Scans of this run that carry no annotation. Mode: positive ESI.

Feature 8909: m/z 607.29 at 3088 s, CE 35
461.41:1 473.30:1 515.38:2 547.40:100 548.41:15 551.36:1 575.40:6 579.40:2

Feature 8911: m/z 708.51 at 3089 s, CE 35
607.36:12 608.40:4 663.38:100 664.39:24

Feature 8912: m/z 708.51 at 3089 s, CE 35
607.37:10 608.37:3 663.38:100 664.37:20

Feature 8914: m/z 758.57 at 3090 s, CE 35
281.18:7 429.09:2 496.49:2 502.86:4 599.64:21 600.54:100 601.55:17 695.40:5 712.39:4 739.63:2

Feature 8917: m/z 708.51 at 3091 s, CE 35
607.39:11 608.36:3 663.33:100 664.38:24

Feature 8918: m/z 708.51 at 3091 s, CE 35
607.32:10 608.34:5 663.41:100 664.35:44

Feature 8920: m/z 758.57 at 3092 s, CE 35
281.18:12 496.53:4 519.27:4 599.83:37 600.52:100 601.62:29 694.83:7 695.72:3 712.13:4 713.17:8

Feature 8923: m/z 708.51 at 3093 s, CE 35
607.34:11 608.45:4 663.37:100 664.36:29

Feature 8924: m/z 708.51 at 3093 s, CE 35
607.37:11 608.39:12 663.42:100 664.37:98

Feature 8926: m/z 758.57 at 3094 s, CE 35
281.15:5 341.17:3 496.41:3 502.93:3 599.73:17 600.51:100 601.58:19 695.39:3 712.37:6 739.52:5

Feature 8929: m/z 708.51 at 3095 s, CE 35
607.36:11 608.38:2 663.37:100 664.39:18

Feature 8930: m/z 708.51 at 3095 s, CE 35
607.38:11 608.38:6 663.38:100 664.36:45

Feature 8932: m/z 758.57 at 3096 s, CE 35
281.10:7 502.72:7 599.64:21 600.53:100 601.51:25 694.44:4 695.49:4 712.30:5 713.25:3 739.42:4

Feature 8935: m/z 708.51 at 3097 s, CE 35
607.34:11 608.45:4 663.40:100 664.39:24

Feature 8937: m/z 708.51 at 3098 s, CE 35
607.38:10 608.51:2 663.37:100 664.35:21

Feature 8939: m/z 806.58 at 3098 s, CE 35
321.33:14 323.35:4 335.36:16 507.55:9 525.69:5 581.57:29 585.64:5 599.47:100 746.54:8 747.60:12

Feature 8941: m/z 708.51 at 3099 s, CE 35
607.35:11 608.46:3 663.38:100 664.38:23

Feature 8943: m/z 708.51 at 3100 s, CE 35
607.34:11 608.42:2 663.38:100 664.38:18

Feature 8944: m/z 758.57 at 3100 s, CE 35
281.07:9 502.74:7 519.49:4 599.77:29 600.56:100 601.59:23 695.47:5 712.47:3 739.55:5 740.44:3

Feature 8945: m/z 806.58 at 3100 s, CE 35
321.28:16 323.40:7 335.41:13 489.46:5 507.58:13 525.57:5 581.57:30 599.51:100 746.26:11 747.42:10

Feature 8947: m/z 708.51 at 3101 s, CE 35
607.36:12 608.37:4 663.36:100 664.44:27

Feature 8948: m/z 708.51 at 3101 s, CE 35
607.36:10 608.44:13 663.34:79 664.36:100

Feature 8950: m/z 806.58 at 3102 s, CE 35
321.37:14 323.34:6 335.32:16 337.34:5 507.45:8 525.57:5 581.54:34 599.50:100 746.36:8 747.51:6

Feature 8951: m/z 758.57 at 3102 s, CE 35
281.24:6 429.08:4 519.38:3 599.43:11 600.47:100 601.60:22 694.34:3 695.54:4 712.42:4 739.58:4

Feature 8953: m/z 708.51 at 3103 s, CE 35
607.37:12 608.40:3 663.38:100 664.36:22

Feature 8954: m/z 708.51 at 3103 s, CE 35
607.30:10 663.35:100 664.35:7

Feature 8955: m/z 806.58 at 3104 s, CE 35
321.44:14 323.27:6 335.45:16 337.34:4 489.47:6 507.57:11 581.52:33 599.58:100 746.46:5 747.37:7

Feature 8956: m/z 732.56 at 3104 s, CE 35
519.39:2 552.54:6 569.83:7 570.45:100 574.53:9 575.38:3 589.64:3 651.54:4 669.29:7 686.67:3

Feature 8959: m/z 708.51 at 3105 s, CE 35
607.36:13 608.48:4 663.38:100 664.36:30

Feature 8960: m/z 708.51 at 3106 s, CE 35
607.36:11 608.40:3 663.40:100 664.38:20

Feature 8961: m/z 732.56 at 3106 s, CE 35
552.48:5 570.43:100 574.54:6 575.54:2 650.90:2 651.51:3 668.49:3 669.49:6 686.94:3 714.58:2

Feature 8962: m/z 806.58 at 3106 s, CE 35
321.32:13 323.40:6 335.28:16 337.45:6 489.53:5 507.44:10 525.53:5 581.56:30 599.55:100 746.33:5

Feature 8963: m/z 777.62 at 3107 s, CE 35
391.70:45 468.82:48 584.83:46 647.58:45 690.19:61 700.46:47 714.75:100 719.78:42 733.18:41 759.45:73

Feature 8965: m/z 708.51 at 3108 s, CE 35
607.29:13 608.40:4 663.37:100 664.34:25

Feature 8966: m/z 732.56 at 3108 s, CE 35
552.48:5 570.42:100 574.54:6 575.68:2 589.50:2 651.65:4 668.57:3 669.38:6 687.20:3 714.55:2

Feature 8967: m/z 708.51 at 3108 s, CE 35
607.38:12 608.37:7 663.40:100 664.35:56

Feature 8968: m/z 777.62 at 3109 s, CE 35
492.46:50 507.40:50 521.78:51 696.45:74 713.49:40 714.28:44 732.68:100 733.84:39 755.28:45 759.56:62

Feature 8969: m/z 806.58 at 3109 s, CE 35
321.38:13 323.37:5 335.39:13 337.39:5 489.51:6 507.49:8 581.56:29 599.60:100 746.71:8 747.50:6

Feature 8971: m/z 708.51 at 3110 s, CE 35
607.30:12 608.35:4 663.34:100 664.35:28

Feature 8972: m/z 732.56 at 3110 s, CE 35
552.50:5 570.44:100 573.62:1 574.52:5 575.57:2 651.57:5 668.95:4 669.59:3 687.34:2 714.56:2

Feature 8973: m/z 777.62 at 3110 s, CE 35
281.08:34 395.30:31 635.22:39 665.57:41 714.00:58 714.88:100 717.95:37 719.79:68 732.52:67 759.86:33

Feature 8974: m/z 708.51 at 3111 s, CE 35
607.32:10 608.43:6 663.40:100 664.36:46

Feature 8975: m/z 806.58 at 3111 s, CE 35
321.37:16 323.41:5 335.41:23 507.60:10 525.54:7 543.60:4 581.59:38 599.54:100 746.49:4 747.46:5

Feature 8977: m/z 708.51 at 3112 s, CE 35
607.30:11 608.36:3 663.34:100 664.35:21

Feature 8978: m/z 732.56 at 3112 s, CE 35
552.49:5 570.41:100 574.55:4 651.47:3 668.41:2 669.48:7 686.94:1 714.48:2

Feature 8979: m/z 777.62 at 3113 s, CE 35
421.52:65 451.33:52 487.58:100 620.72:45 635.54:79 679.02:51 697.77:46 699.68:51 714.44:69 759.59:55

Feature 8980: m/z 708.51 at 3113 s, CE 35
607.39:10 608.40:5 663.41:100 664.36:39

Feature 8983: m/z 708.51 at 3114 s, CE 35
607.36:11 608.38:3 663.39:100 664.39:23

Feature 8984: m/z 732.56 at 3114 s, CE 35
552.62:7 570.37:100 574.46:4 589.45:1 651.48:4 668.47:1 669.34:5 687.18:2 713.89:2 714.71:2

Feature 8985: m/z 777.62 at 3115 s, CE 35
353.39:57 441.55:52 471.08:50 479.66:41 482.60:53 499.40:40 635.38:39 714.26:100 732.11:54 759.81:43

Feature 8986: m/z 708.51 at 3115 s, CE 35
607.35:11 608.35:7 663.42:100 664.35:48

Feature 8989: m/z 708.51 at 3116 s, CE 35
607.34:11 608.36:3 663.40:100 664.40:22

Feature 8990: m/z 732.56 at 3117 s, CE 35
552.54:5 570.40:100 574.53:4 575.54:1 589.35:1 651.62:2 668.67:3 669.54:4 687.39:2 714.60:2

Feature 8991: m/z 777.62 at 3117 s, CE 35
475.37:39 593.93:36 594.61:30 630.77:45 647.28:30 664.51:29 714.64:63 717.81:45 731.81:100 759.84:42

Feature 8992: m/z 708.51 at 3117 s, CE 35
607.35:11 608.40:12 663.37:83 664.34:100

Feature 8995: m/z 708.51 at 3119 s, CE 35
607.37:12 608.35:5 663.35:100 664.34:27

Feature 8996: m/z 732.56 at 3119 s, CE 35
552.50:6 570.37:100 574.54:3 575.61:2 651.03:2 651.65:2 668.41:3 669.47:6 687.26:1 714.39:3

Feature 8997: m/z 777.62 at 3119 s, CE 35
370.04:18 393.24:17 460.32:24 503.18:22 517.73:21 528.73:22 680.05:25 704.71:30 714.58:39 759.46:100

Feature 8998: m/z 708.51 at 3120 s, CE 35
607.33:10 608.35:4 663.39:100 664.37:29

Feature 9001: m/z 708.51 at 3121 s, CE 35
607.35:11 608.37:4 663.40:100 664.40:23

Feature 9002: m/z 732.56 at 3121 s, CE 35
551.96:2 552.62:5 570.46:100 574.53:4 575.71:2 651.42:5 668.73:4 669.48:6 687.28:2 714.62:2

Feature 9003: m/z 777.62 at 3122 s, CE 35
292.34:40 399.52:44 462.57:61 566.37:100 580.63:52 694.94:41 714.59:77 717.56:49 719.46:81 731.92:47

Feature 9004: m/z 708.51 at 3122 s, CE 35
607.29:10 608.35:3 663.36:100 664.35:20

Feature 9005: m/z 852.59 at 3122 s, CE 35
335.31:36 349.32:12 489.45:8 515.41:25 529.57:100 569.49:31 609.57:64 627.42:28 673.48:6 771.45:12

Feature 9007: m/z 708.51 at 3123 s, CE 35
607.37:12 608.38:3 663.36:100 664.38:22

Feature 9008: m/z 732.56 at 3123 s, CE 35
552.61:6 570.34:100 573.87:2 574.62:6 633.47:1 651.57:4 668.58:3 669.37:8 687.47:2 714.27:2

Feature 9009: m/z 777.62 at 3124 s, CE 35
447.59:35 535.89:24 577.45:22 605.68:27 714.13:52 714.78:52 717.93:31 732.28:100 734.43:19 759.46:42

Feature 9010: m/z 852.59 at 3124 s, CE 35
335.30:30 349.34:9 489.45:7 515.39:26 529.52:100 569.42:35 609.47:60 627.37:24 673.46:8 771.64:7

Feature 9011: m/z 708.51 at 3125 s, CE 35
607.37:9 608.41:3 663.35:100 664.38:23

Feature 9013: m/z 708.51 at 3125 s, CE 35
607.34:11 608.40:3 663.37:100 664.36:22

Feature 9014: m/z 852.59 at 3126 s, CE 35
335.43:38 349.28:12 489.49:10 515.38:28 529.45:100 569.47:46 609.50:69 627.37:28 771.42:11 789.55:6

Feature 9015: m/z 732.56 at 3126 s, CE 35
552.49:7 570.40:100 574.50:7 589.53:4 651.48:7 668.60:4 669.37:12 687.21:6 713.69:4 714.66:4

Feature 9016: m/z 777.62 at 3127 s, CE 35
272.07:29 521.51:29 522.46:31 549.51:26 559.58:23 634.41:27 714.48:100 732.24:41 733.73:39 759.69:47

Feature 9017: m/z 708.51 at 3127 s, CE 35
607.36:10 608.40:3 663.37:100 664.35:28

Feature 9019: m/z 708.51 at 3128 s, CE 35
607.34:11 608.34:3 663.39:100 664.38:20

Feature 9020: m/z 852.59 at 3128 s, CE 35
335.35:37 349.43:10 489.46:9 515.55:26 529.42:100 569.44:54 609.57:68 626.78:7 627.54:29 771.09:8

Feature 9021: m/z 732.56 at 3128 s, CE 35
552.50:4 570.41:100 574.39:13 575.53:5 651.41:9 668.45:4 669.38:14 687.15:6 713.68:4 714.50:4

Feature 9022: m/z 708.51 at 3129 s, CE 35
607.35:10 608.40:2 663.39:100 664.38:21

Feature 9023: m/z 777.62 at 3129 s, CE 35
534.59:29 563.66:29 696.77:63 713.86:100 714.76:45 731.43:43 741.74:28 743.64:31 758.93:32 759.64:60

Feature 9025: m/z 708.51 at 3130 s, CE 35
607.37:13 608.40:2 663.40:100 664.35:16

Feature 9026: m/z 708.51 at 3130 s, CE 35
607.36:11 608.38:3 663.40:100 664.37:22

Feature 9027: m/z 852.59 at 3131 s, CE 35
335.39:33 349.33:18 489.45:12 515.54:23 529.45:100 569.51:69 609.48:87 627.49:35 673.48:9 771.30:13

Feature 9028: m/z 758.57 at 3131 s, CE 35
281.12:5 479.41:6 519.39:4 599.60:14 600.54:100 601.61:22 694.30:4 695.41:4 712.32:5 713.40:3

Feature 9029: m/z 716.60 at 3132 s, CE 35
323.27:3 341.38:1 461.40:2 554.46:29 573.50:2 575.62:2 635.62:2 653.47:100 670.33:2 671.41:2

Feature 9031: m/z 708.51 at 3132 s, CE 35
607.38:12 608.36:4 663.41:100 664.41:29

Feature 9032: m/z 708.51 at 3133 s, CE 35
607.36:10 608.42:5 663.37:100 664.36:42

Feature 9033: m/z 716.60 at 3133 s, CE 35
323.36:3 341.31:1 461.40:1 554.45:28 573.61:2 575.60:2 635.57:3 653.50:100 670.35:2 671.32:2

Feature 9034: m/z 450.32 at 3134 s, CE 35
127.14:23 149.09:68 166.99:21 255.31:30 279.08:75 369.28:28 387.12:36 404.48:43 405.22:100 432.62:31

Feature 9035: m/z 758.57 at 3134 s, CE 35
281.13:5 429.18:2 479.41:4 599.66:15 600.55:100 601.50:19 694.46:3 695.27:4 712.34:4 739.51:3

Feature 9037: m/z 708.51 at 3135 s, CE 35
607.35:12 608.32:4 663.39:100 664.37:26

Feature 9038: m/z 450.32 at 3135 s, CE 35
127.18:34 149.10:48 166.96:22 255.40:20 278.96:62 369.17:20 387.08:46 404.26:42 405.16:100 432.29:49

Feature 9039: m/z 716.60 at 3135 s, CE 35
323.41:3 461.44:2 536.75:2 554.42:40 573.53:2 575.61:2 635.68:3 652.95:21 653.56:100 671.14:4

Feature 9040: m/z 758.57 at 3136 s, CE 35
281.13:4 477.33:3 479.18:4 599.96:41 600.64:100 601.62:20 694.77:5 695.42:4 713.14:4 739.68:6

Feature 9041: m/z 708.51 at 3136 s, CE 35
607.35:10 608.38:6 663.33:100 664.38:46

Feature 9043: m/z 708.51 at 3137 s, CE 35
607.30:13 608.41:5 663.36:100 664.37:32

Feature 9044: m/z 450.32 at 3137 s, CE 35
127.09:54 148.97:77 167.10:24 279.06:100 369.44:21 387.16:53 404.54:64 405.20:99 431.50:21 432.49:25

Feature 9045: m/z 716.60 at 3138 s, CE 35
323.44:3 341.37:1 461.41:2 536.73:1 554.49:32 573.44:2 575.54:2 635.52:3 653.47:100 671.30:2

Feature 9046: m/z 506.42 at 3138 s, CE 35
425.36:3 442.47:2 443.33:12 461.27:100

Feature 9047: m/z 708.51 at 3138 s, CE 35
607.35:9 608.40:5 663.37:100 664.35:41

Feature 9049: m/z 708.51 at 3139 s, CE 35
607.33:12 608.48:3 663.39:100 664.38:18

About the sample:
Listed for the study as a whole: Medicago truncatula, blank sample
Acquired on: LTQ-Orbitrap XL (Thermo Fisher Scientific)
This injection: tissue: shoot; organism: Medicago truncatula; cultivar: Jemalong A17; treatment: Unlabeled
Dataset: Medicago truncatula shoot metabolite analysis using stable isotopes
